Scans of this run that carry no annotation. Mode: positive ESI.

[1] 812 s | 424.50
179.108 <100> / 223.134 <77> / 414.304 <57> / 135.080 <53>
422.263 <26> / 415.308 <26> / 417.231 <24> / 185.115 <24>
221.090 <23> / 295.107 <21> / 409.179 <21> / 413.176 <21>
327.234 <18> / 402.162 <16>

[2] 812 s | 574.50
357.280 <100> / 358.283 <29> / 533.311 <26> / 375.290 <17>
565.229 <17> / 529.205 <11> / 569.336 <11> / 359.125 <10>
551.316 <9> / 511.202 <8> / 464.214 <7> / 355.267 <6>
339.267 <6> / 570.329 <6>

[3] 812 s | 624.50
607.290 <100> / 608.292 <45> / 599.255 <43> / 617.265 <33>
397.081 <33> / 355.071 <33> / 610.184 <30> / 603.189 <28>
581.244 <21> / 600.255 <21> / 415.320 <19> / 609.292 <17>
612.182 <15> / 611.183 <14>

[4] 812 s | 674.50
637.208 <100> / 665.327 <87> / 651.346 <83> / 638.200 <45>
657.238 <40> / 655.223 <27> / 666.330 <27> / 658.409 <27>
653.329 <26> / 660.424 <25> / 661.293 <25> / 464.282 <25>
652.358 <25> / 671.356 <21>

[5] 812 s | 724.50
703.323 <100> / 715.333 <91> / 701.346 <90> / 719.240 <89>
714.318 <83> / 702.363 <68> / 710.345 <66> / 707.344 <66>
683.221 <63> / 705.319 <59> / 721.200 <57> / 712.401 <57>
708.173 <55> / 713.336 <53>

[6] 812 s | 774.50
120.081 <100> / 765.464 <83> / 159.090 <71> / 756.363 <67>
758.239 <61> / 704.396 <60> / 766.355 <60> / 86.096 <60>
759.202 <59> / 760.578 <57> / 758.574 <57> / 761.716 <54>
129.101 <47> / 762.903 <46>

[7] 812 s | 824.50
120.080 <100> / 129.101 <70> / 416.214 <63> / 159.090 <56>
136.075 <55> / 819.390 <49> / 815.416 <48> / 816.694 <45>
763.401 <44> / 798.443 <43> / 809.328 <42> / 807.388 <42>
248.122 <42> / 86.095 <41>

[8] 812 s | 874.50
120.080 <100> / 855.496 <84> / 854.333 <76> / 416.211 <74>
856.770 <64> / 853.884 <63> / 86.096 <62> / 852.433 <57>
702.346 <54> / 854.224 <51> / 159.091 <49> / 129.100 <48>
792.723 <45> / 366.135 <45>

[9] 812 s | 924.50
913.049 <100> / 908.849 <93> / 909.276 <93> / 910.688 <91>
909.382 <89> / 910.546 <89> / 908.023 <89> / 911.471 <88>
912.603 <86> / 366.135 <83> / 915.435 <82> / 908.718 <82>
914.009 <77> / 906.643 <76>

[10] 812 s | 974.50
416.215 <100> / 971.975 <44> / 702.347 <35> / 366.143 <30>
971.583 <30> / 970.515 <29> / 971.836 <26> / 970.646 <25>
970.275 <24> / 969.233 <24> / 972.126 <24> / 248.126 <23>
398.203 <23> / 120.081 <23>

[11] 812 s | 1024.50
1007.584 <100> / 366.144 <88> / 1008.244 <85> / 1006.950 <83>
1007.359 <82> / 1005.158 <78> / 1008.042 <69> / 1006.816 <69>
1009.616 <67> / 1006.664 <67> / 1005.511 <64> / 1009.500 <59>
1009.897 <58> / 1011.025 <58>

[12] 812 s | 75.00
59.050 <100> / 53.003 <15> / 55.055 <12> / 69.046 <10>
60.048 <9> / 61.031 <8> / 58.865 <6> / 61.038 <5>
56.047 <5> / 58.066 <5> / 53.039 <4> / 60.081 <4>
72.083 <3> / 65.040 <2>

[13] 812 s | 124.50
118.085 <100> / 58.064 <55> / 59.049 <34> / 121.030 <28>
65.037 <23> / 73.064 <23> / 72.079 <22> / 91.057 <21>
114.089 <15> / 77.039 <14> / 59.073 <13> / 108.081 <12>
121.081 <12> / 107.054 <12>

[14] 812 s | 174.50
149.022 <100> / 84.958 <74> / 135.044 <74> / 105.070 <67>
81.068 <56> / 117.069 <50> / 135.109 <49> / 133.064 <49>
77.037 <47> / 163.036 <47> / 133.100 <46> / 107.050 <44>
162.111 <43> / 131.079 <42>

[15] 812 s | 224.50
175.146 <100> / 95.084 <81> / 193.156 <64> / 211.165 <52>
109.099 <52> / 81.068 <51> / 67.053 <50> / 55.053 <38>
205.156 <35> / 149.023 <31> / 133.099 <29> / 97.100 <22>
83.085 <21> / 69.068 <19>

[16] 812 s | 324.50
261.055 <100> / 260.048 <80> / 295.227 <74> / 318.281 <63>
320.296 <63> / 262.042 <39> / 317.118 <36> / 296.226 <30>
311.164 <30> / 316.191 <29> / 305.149 <27> / 315.141 <26>
319.150 <25> / 315.193 <25>

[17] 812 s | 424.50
179.104 <100> / 223.132 <93> / 185.115 <62> / 414.300 <62>
135.077 <40> / 422.240 <34> / 411.203 <25> / 421.218 <23>
327.231 <19> / 221.084 <19> / 269.206 <18> / 207.030 <18>
149.020 <18> / 415.306 <18>

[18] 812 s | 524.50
414.300 <100> / 281.054 <69> / 432.315 <36> / 519.137 <28>
503.114 <27> / 521.298 <24> / 282.056 <22> / 147.065 <20>
433.313 <19> / 415.304 <19> / 501.109 <18> / 521.142 <18>
415.042 <18> / 509.243 <16>

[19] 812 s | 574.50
357.278 <100> / 358.280 <30> / 533.311 <24> / 565.226 <21>
569.323 <20> / 375.286 <14> / 359.123 <13> / 529.207 <12>
511.195 <11> / 465.225 <10> / 551.322 <10> / 464.217 <9>
534.316 <7> / 566.227 <6>

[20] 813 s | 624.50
607.293 <100> / 599.248 <43> / 608.295 <40> / 610.179 <33>
397.082 <31> / 617.258 <28> / 609.292 <24> / 355.068 <24>
611.183 <21> / 581.239 <19> / 618.268 <17> / 603.186 <17>
415.319 <16> / 612.188 <14>

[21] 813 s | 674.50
637.204 <100> / 665.331 <74> / 651.350 <62> / 660.432 <45>
652.361 <45> / 655.206 <43> / 659.315 <38> / 638.218 <36>
464.288 <35> / 645.250 <34> / 657.240 <33> / 667.340 <29>
661.438 <26> / 666.342 <25>

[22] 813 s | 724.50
701.393 <100> / 708.392 <96> / 719.156 <91> / 710.330 <78>
703.298 <73> / 706.293 <69> / 705.304 <68> / 683.190 <68>
718.363 <67> / 675.283 <67> / 715.298 <67> / 702.371 <66>
701.265 <63> / 684.371 <62>

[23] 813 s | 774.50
772.444 <100> / 120.080 <97> / 771.422 <75> / 759.577 <72>
759.373 <72> / 763.404 <69> / 760.248 <64> / 753.460 <64>
768.492 <60> / 758.573 <58> / 159.093 <56> / 758.219 <56>
768.384 <54> / 129.103 <54>

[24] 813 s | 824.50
120.079 <100> / 159.091 <71> / 129.101 <63> / 86.097 <58>
816.419 <57> / 416.214 <56> / 805.698 <53> / 136.077 <51>
762.896 <50> / 819.159 <45> / 816.761 <43> / 805.982 <42>
806.562 <40> / 803.315 <39>

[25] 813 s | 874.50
120.081 <100> / 416.216 <100> / 702.341 <77> / 129.102 <68>
855.475 <65> / 853.327 <64> / 86.095 <59> / 866.446 <57>
852.953 <57> / 854.264 <56> / 248.125 <48> / 684.347 <48>
874.497 <47> / 159.094 <46>

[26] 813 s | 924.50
909.377 <100> / 910.238 <99> / 366.141 <81> / 120.080 <73>
909.272 <69> / 920.508 <68> / 908.298 <63> / 657.243 <60>
910.799 <59> / 908.012 <59> / 874.252 <59> / 903.577 <59>
159.091 <59> / 909.030 <57>

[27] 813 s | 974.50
416.216 <100> / 702.336 <49> / 972.108 <49> / 366.138 <44>
970.615 <41> / 657.230 <39> / 248.125 <33> / 970.062 <33>
970.508 <33> / 288.157 <32> / 970.296 <30> / 962.549 <29>
120.081 <29> / 972.015 <29>

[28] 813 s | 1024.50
1006.685 <100> / 1008.791 <60> / 1005.244 <59> / 366.136 <58>
657.234 <53> / 416.208 <42> / 1006.153 <41> / 1010.923 <39>
1009.748 <38> / 1004.954 <37> / 204.085 <37> / 1006.807 <37>
1003.847 <35> / 1006.892 <34>

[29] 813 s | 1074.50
657.236 <100> / 366.142 <99> / 288.151 <76> / 1055.926 <69>
1051.685 <49> / 274.091 <44> / 1058.161 <43> / 1052.327 <42>
1056.242 <41>

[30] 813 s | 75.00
59.050 <100> / 69.045 <16> / 53.003 <14> / 60.052 <12>
50.015 <9> / 53.038 <9> / 61.030 <8> / 65.041 <7>
57.063 <7> / 72.047 <5> / 60.080 <4> / 67.050 <4>
55.054 <3> / 55.016 <2>

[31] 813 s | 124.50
118.086 <100> / 59.049 <48> / 65.038 <34> / 58.066 <23>
115.053 <17> / 55.054 <16> / 77.036 <16> / 67.053 <15>
109.009 <14> / 91.053 <14> / 70.064 <13> / 73.064 <12>
59.072 <11> / 119.082 <11>

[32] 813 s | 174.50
149.024 <100> / 133.066 <71> / 135.045 <68> / 105.072 <63>
114.891 <54> / 170.098 <52> / 93.067 <51> / 107.051 <50>
84.960 <44> / 73.066 <43> / 91.055 <40> / 162.111 <40>
172.118 <40> / 163.038 <39>

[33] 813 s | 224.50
175.150 <100> / 95.086 <95> / 193.160 <65> / 67.054 <65>
81.070 <62> / 109.102 <58> / 211.170 <58> / 55.054 <47>
83.086 <32> / 133.102 <27> / 69.070 <26> / 93.070 <23>
97.102 <21> / 149.025 <21>

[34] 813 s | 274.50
149.024 <100> / 266.151 <19> / 150.026 <11> / 234.184 <8>
205.086 <7> / 250.178 <6> / 267.156 <5> / 268.192 <4>
57.071 <3> / 121.027 <3> / 228.198 <3> / 269.185 <3>
161.097 <3> / 268.155 <3>

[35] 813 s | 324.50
260.044 <100> / 261.053 <95> / 263.048 <47> / 262.046 <42>
295.220 <40> / 197.926 <34> / 313.242 <33> / 317.106 <32>
316.244 <32> / 320.296 <31> / 112.893 <28> / 277.215 <27>
283.168 <25> / 321.133 <23>

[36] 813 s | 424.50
179.106 <100> / 414.299 <93> / 223.133 <88> / 135.080 <41>
415.302 <37> / 409.194 <29> / 185.119 <28> / 422.257 <26>
416.302 <24> / 407.198 <23> / 221.086 <19> / 403.223 <17>
411.201 <15> / 207.029 <15>

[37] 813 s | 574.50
357.278 <100> / 358.281 <30> / 533.307 <22> / 565.230 <21>
569.318 <17> / 375.290 <14> / 359.122 <12> / 529.207 <12>
465.213 <11> / 551.322 <9> / 566.233 <8> / 511.191 <8>
464.215 <8> / 570.334 <7>

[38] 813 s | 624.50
607.286 <100> / 608.289 <42> / 599.254 <38> / 397.082 <35>
617.260 <26> / 603.180 <25> / 610.185 <21> / 600.253 <18>
355.066 <17> / 609.286 <17> / 581.237 <15> / 612.183 <15>
611.187 <13> / 415.319 <12>

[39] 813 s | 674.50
665.318 <100> / 660.422 <86> / 637.202 <78> / 651.348 <54>
657.232 <51> / 655.208 <46> / 652.357 <44> / 464.275 <41>
638.218 <39> / 429.092 <36> / 645.239 <35> / 668.367 <35>
659.250 <33> / 663.400 <29>

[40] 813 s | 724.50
705.317 <100> / 715.305 <82> / 707.363 <82> / 703.199 <73>
702.347 <68> / 701.224 <56> / 703.352 <56> / 706.378 <52>
718.268 <50> / 704.387 <50> / 683.183 <46> / 529.309 <43>
706.336 <43> / 710.374 <42>

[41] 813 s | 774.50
159.090 <100> / 120.081 <93> / 758.568 <91> / 759.251 <70>
766.429 <63> / 86.097 <59> / 764.342 <57> / 755.430 <56>
772.416 <55> / 772.470 <53> / 768.893 <53> / 683.872 <52>
763.392 <49> / 759.574 <49>

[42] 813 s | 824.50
120.081 <100> / 762.907 <98> / 159.092 <93> / 86.096 <69>
805.429 <62> / 809.327 <61> / 812.415 <61> / 655.411 <56>
805.594 <56> / 806.715 <54> / 782.938 <53> / 818.894 <53>
416.217 <50> / 783.422 <50>

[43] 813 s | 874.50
120.080 <100> / 855.564 <95> / 416.212 <87> / 86.096 <74>
854.427 <69> / 855.446 <69> / 702.349 <61> / 763.404 <60>
787.415 <60> / 129.101 <58> / 136.074 <55> / 872.870 <54>
861.701 <52> / 855.335 <52>

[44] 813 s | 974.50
416.215 <100> / 972.021 <78> / 970.724 <43> / 702.350 <37>
366.137 <35> / 970.626 <32> / 120.080 <29> / 974.493 <28>
248.123 <28> / 972.162 <28> / 288.154 <27> / 703.354 <23>
970.391 <23> / 657.232 <23>

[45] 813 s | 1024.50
1005.270 <100> / 366.141 <82> / 1008.086 <72> / 1008.199 <68>
1008.488 <67> / 1004.070 <59> / 657.235 <58> / 1006.758 <56>
1006.937 <55> / 1006.622 <51> / 1011.497 <49> / 416.215 <43>
1011.051 <43> / 1003.844 <42>

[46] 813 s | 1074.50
366.141 <100> / 657.237 <87> / 204.088 <57> / 288.153 <55>
1063.533 <43> / 1055.551 <41> / 1058.959 <41> / 1064.982 <40>
1054.619 <38> / 1060.668 <36> / 1053.634 <36> / 1061.824 <35>

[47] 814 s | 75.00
59.050 <100> / 69.045 <31> / 60.079 <23> / 61.041 <18>
57.066 <12> / 53.002 <10> / 62.015 <9> / 58.867 <7>
60.047 <7> / 61.027 <7> / 72.046 <7> / 65.039 <5>
70.065 <5> / 53.037 <3>

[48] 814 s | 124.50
118.085 <100> / 58.065 <61> / 59.047 <60> / 121.027 <30>
65.038 <21> / 114.089 <20> / 91.052 <20> / 93.045 <18>
77.038 <17> / 107.048 <15> / 58.031 <14> / 67.051 <14>
109.011 <14> / 79.055 <13>

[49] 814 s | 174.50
149.026 <100> / 135.048 <85> / 91.053 <74> / 170.098 <57>
163.040 <54> / 105.070 <52> / 158.090 <51> / 133.103 <50>
158.154 <47> / 171.096 <47> / 93.069 <44> / 73.065 <41>
84.961 <40> / 120.087 <36>

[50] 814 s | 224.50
175.150 <100> / 95.086 <67> / 193.160 <58> / 211.170 <57>
109.102 <41> / 81.070 <41> / 67.054 <36> / 55.054 <27>
133.101 <25> / 149.026 <25> / 83.086 <24> / 205.159 <22>
151.150 <22> / 119.087 <17>

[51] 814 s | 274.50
149.024 <100> / 266.151 <20> / 150.027 <11> / 205.088 <7>
250.177 <6> / 268.184 <5> / 121.027 <5> / 234.190 <4>
161.095 <4> / 57.070 <4> / 259.198 <4> / 267.154 <3>
264.146 <3> / 201.047 <3>

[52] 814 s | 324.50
261.052 <100> / 260.045 <92> / 240.228 <88> / 295.224 <51>
262.046 <43> / 316.252 <35> / 307.241 <33> / 305.137 <33>
320.293 <32> / 318.273 <32> / 263.046 <30> / 275.209 <30>
283.168 <25> / 112.895 <25>

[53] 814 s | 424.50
223.132 <100> / 414.297 <96> / 179.106 <84> / 135.080 <46>
422.252 <45> / 415.300 <35> / 406.243 <34> / 185.117 <33>
409.172 <30> / 407.184 <30> / 327.225 <28> / 295.095 <23>
224.135 <21> / 411.174 <20>

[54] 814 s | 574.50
357.279 <100> / 358.286 <31> / 533.312 <26> / 565.232 <23>
569.333 <17> / 551.329 <14> / 375.291 <14> / 529.210 <12>
359.123 <11> / 534.323 <9> / 566.249 <8> / 464.220 <7>
567.284 <7> / 570.341 <6>

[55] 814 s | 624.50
607.287 <100> / 608.291 <40> / 397.081 <33> / 599.245 <32>
610.178 <30> / 617.256 <23> / 603.182 <22> / 355.068 <22>
609.286 <19> / 611.188 <18> / 581.236 <15> / 601.266 <12>
618.260 <11> / 415.321 <11>

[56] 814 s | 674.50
637.199 <100> / 665.323 <70> / 651.340 <58> / 657.235 <52>
655.212 <34> / 660.432 <30> / 658.410 <29> / 638.210 <28>
653.216 <27> / 667.310 <26> / 659.257 <25> / 652.348 <25>
671.294 <24> / 661.427 <23>

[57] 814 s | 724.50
715.307 <100> / 703.331 <83> / 705.323 <80> / 717.310 <59>
703.207 <58> / 706.290 <55> / 707.330 <52> / 702.358 <52>
719.310 <49> / 675.313 <44> / 718.243 <43> / 710.351 <43>
722.305 <38> / 120.083 <38>

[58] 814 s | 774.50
120.080 <100> / 159.090 <100> / 758.214 <98> / 769.244 <92>
763.390 <75> / 755.402 <75> / 86.096 <74> / 758.552 <71>
129.102 <71> / 683.862 <69> / 765.451 <63> / 759.435 <61>
763.121 <58> / 759.231 <56>

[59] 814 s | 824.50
120.079 <100> / 129.100 <66> / 805.438 <65> / 86.096 <61>
416.210 <59> / 159.090 <54> / 809.426 <46> / 811.388 <45>
804.302 <45> / 808.789 <44> / 807.967 <44> / 136.074 <44>
819.408 <44> / 763.402 <43>

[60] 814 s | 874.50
416.217 <100> / 120.080 <93> / 855.624 <67> / 855.488 <65>
702.345 <64> / 136.075 <63> / 864.475 <53> / 556.268 <50>
871.728 <49> / 762.910 <49> / 855.198 <47> / 852.984 <46>
853.473 <46> / 159.091 <46>

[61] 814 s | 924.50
911.996 <100> / 909.273 <100> / 909.521 <99> / 120.080 <84>
908.133 <74> / 909.440 <70> / 910.590 <70> / 908.511 <68>
366.135 <66> / 657.241 <66> / 907.996 <66> / 918.710 <65>
910.774 <64> / 910.341 <60>

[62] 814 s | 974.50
416.212 <100> / 972.029 <48> / 366.138 <46> / 702.342 <44>
970.638 <41> / 970.527 <39> / 970.739 <39> / 657.234 <38>
972.792 <35> / 971.370 <34> / 970.380 <33> / 974.494 <32>
969.013 <32> / 204.087 <30>

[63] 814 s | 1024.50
1006.741 <100> / 1007.023 <90> / 657.230 <77> / 1008.256 <71>
366.140 <64> / 1003.599 <59> / 1005.200 <57> / 416.214 <56>
1012.317 <55> / 1008.136 <55> / 1002.410 <53> / 1007.337 <49>
1013.260 <45> / 1005.555 <44>

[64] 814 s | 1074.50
366.138 <100> / 657.224 <86> / 1059.716 <79> / 204.086 <67>
1067.577 <61> / 1072.532 <53> / 274.088 <51> / 1058.924 <51>
1050.922 <49>

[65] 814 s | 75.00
59.048 <100> / 69.043 <15> / 57.034 <9> / 53.004 <8>
62.024 <7> / 56.047 <7> / 60.080 <7> / 60.043 <5>
61.026 <4> / 72.083 <3> / 58.061 <3> / 53.038 <3>
50.018 <3> / 55.055 <2>

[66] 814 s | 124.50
118.085 <100> / 59.048 <56> / 58.066 <53> / 122.098 <24>
73.066 <20> / 67.054 <19> / 117.065 <19> / 65.040 <17>
72.082 <17> / 91.052 <16> / 61.028 <15> / 93.060 <14>
121.035 <14> / 59.073 <14>

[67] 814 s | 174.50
149.024 <100> / 135.045 <72> / 134.101 <61> / 133.101 <54>
121.032 <52> / 84.959 <50> / 93.069 <50> / 91.057 <49>
170.099 <47> / 158.155 <46> / 69.072 <45> / 163.045 <44>
163.125 <42> / 162.108 <42>

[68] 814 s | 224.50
175.147 <100> / 95.084 <85> / 193.158 <56> / 109.099 <47>
211.169 <45> / 81.069 <45> / 67.053 <41> / 55.053 <32>
83.085 <25> / 149.023 <25> / 205.158 <23> / 133.100 <22>
151.147 <19> / 119.085 <19>

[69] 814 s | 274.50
149.022 <100> / 266.150 <22> / 150.025 <10> / 250.179 <8>
205.086 <7> / 234.186 <6> / 121.028 <5> / 270.277 <5>
267.151 <4> / 265.183 <4> / 57.069 <4> / 163.147 <4>
256.296 <4> / 268.187 <3>

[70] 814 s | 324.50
240.231 <100> / 260.048 <48> / 261.053 <47> / 295.228 <28>
320.295 <22> / 262.051 <21> / 85.026 <18> / 245.024 <18>
241.236 <17> / 316.247 <14> / 263.055 <14> / 112.894 <12>
159.114 <11> / 318.280 <11>

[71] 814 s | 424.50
414.304 <100> / 223.135 <76> / 179.108 <71> / 415.309 <48>
135.080 <27> / 411.210 <21> / 422.256 <21> / 224.137 <21>
185.120 <20> / 409.199 <20> / 412.265 <20> / 207.034 <18>
355.268 <18> / 221.087 <17>

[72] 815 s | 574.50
357.276 <100> / 358.280 <28> / 533.307 <26> / 565.225 <19>
375.287 <16> / 569.325 <16> / 464.217 <11> / 359.122 <10>
529.201 <10> / 515.296 <10> / 551.313 <9> / 465.215 <9>
552.326 <7> / 534.312 <7>

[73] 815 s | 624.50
607.291 <100> / 397.080 <43> / 608.296 <42> / 599.252 <37>
610.187 <32> / 603.184 <30> / 617.258 <30> / 611.177 <26>
609.292 <24> / 581.242 <20> / 355.070 <19> / 600.255 <16>
612.181 <15> / 415.323 <14>

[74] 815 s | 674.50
665.333 <100> / 637.207 <97> / 651.364 <80> / 660.429 <55>
464.294 <53> / 655.221 <52> / 657.238 <51> / 666.339 <48>
657.351 <44> / 645.259 <44> / 429.089 <38> / 671.322 <36>
465.296 <34> / 341.024 <33>

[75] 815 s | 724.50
715.306 <100> / 705.336 <78> / 675.313 <72> / 708.321 <70>
705.284 <66> / 703.288 <62> / 709.274 <62> / 668.228 <60>
711.359 <54> / 506.330 <53> / 706.163 <51> / 704.242 <51>
667.219 <50> / 707.426 <50>

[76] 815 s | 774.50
762.121 <100> / 758.222 <97> / 120.079 <95> / 772.441 <93>
759.222 <88> / 763.409 <85> / 753.287 <77> / 159.093 <76>
761.208 <75> / 759.576 <73> / 765.631 <68> / 129.101 <65>
681.420 <64> / 760.214 <63>

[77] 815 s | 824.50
120.079 <100> / 129.102 <88> / 805.601 <83> / 159.090 <75>
817.444 <73> / 821.786 <71> / 416.206 <61> / 797.380 <57>
804.402 <56> / 805.324 <56> / 776.373 <52> / 809.339 <52>
806.823 <51> / 86.095 <49>

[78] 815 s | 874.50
120.080 <100> / 416.216 <63> / 855.492 <62> / 159.090 <61>
762.904 <59> / 86.094 <48> / 129.101 <47> / 763.400 <45>
862.995 <44> / 863.753 <44> / 855.888 <42> / 864.038 <41>
859.119 <39> / 833.786 <38>

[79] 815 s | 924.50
909.370 <100> / 910.724 <87> / 908.065 <84> / 366.138 <75>
657.228 <73> / 911.486 <73> / 915.522 <68> / 912.154 <64>
913.468 <62> / 909.466 <59> / 922.510 <58> / 912.515 <57>
916.676 <57> / 920.498 <55>

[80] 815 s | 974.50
416.214 <100> / 970.502 <84> / 657.240 <51> / 366.141 <46>
702.344 <46> / 972.995 <44> / 971.955 <38> / 972.155 <36>
971.835 <35> / 972.041 <35> / 288.156 <32> / 120.080 <32>
969.257 <32> / 972.269 <31>

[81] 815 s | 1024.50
657.229 <100> / 1006.878 <98> / 366.140 <89> / 1006.749 <83>
1009.042 <81> / 1005.166 <74> / 1012.492 <72> / 1005.292 <66>
1004.738 <66> / 1009.485 <63> / 1009.621 <63> / 1007.508 <61>
1006.405 <60> / 1006.614 <58>

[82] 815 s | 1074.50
366.143 <100> / 657.244 <73> / 1064.977 <64> / 204.088 <60>
1065.840 <57> / 1067.758 <51> / 1059.420 <50> / 1056.251 <48>

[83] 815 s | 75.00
59.049 <100> / 69.046 <14> / 53.002 <8> / 53.039 <5>
61.038 <4> / 70.068 <4> / 60.048 <3> / 65.036 <3>
51.022 <3> / 50.016 <3> / 60.083 <3> / 58.067 <2>

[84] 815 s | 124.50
118.088 <100> / 58.066 <45> / 59.051 <43> / 65.040 <31>
121.028 <30> / 73.066 <21> / 107.076 <17> / 59.073 <17>
72.081 <14> / 77.037 <12> / 80.052 <12> / 122.101 <12>
91.055 <11> / 109.076 <10>

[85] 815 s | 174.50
149.024 <100> / 135.042 <81> / 84.959 <49> / 163.037 <37>
81.070 <36> / 107.046 <34> / 79.053 <34> / 158.100 <33>
172.098 <33> / 77.039 <33> / 105.070 <31> / 135.104 <30>
157.097 <30> / 93.067 <30>

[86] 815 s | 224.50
175.148 <100> / 95.084 <76> / 193.158 <64> / 211.170 <42>
81.069 <42> / 109.100 <39> / 67.053 <39> / 55.053 <31>
133.100 <26> / 83.084 <22> / 119.085 <19> / 149.022 <19>
176.152 <18> / 69.069 <17>

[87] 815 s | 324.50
240.233 <100> / 261.056 <26> / 260.049 <20> / 295.227 <14>
241.237 <14> / 262.051 <13> / 318.282 <12> / 85.027 <11>
320.292 <10> / 283.179 <8> / 315.150 <8> / 271.189 <7>
263.048 <6> / 317.115 <6>

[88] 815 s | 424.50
223.132 <100> / 414.299 <86> / 179.106 <73> / 415.307 <47>
422.247 <31> / 135.080 <30> / 373.277 <26> / 185.120 <25>
383.332 <21> / 421.255 <21> / 409.283 <21> / 405.211 <20>
407.212 <20> / 112.895 <18>

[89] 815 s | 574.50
357.279 <100> / 358.283 <33> / 565.224 <27> / 533.314 <21>
375.287 <17> / 359.124 <15> / 569.329 <15> / 529.207 <12>
464.215 <12> / 465.227 <9> / 551.327 <9> / 534.314 <9>
552.325 <8> / 511.200 <8>

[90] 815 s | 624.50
607.287 <100> / 608.290 <43> / 599.249 <33> / 610.178 <32>
397.080 <29> / 603.178 <27> / 617.261 <24> / 609.280 <20>
611.187 <19> / 355.070 <17> / 600.257 <13> / 415.319 <13>
601.256 <10> / 604.193 <9>

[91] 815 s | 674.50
665.326 <100> / 657.232 <77> / 666.325 <59> / 651.340 <51>
637.202 <47> / 660.430 <43> / 464.277 <36> / 655.215 <35>
638.211 <35> / 671.265 <24> / 667.370 <22> / 658.229 <22>
429.086 <22> / 341.020 <21>

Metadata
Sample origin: Homo sapiens
Instrument: TripleTOF 5600+
Material: serum
Method: SWATH positive mode
Clinical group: NASH without carcinoma
Study: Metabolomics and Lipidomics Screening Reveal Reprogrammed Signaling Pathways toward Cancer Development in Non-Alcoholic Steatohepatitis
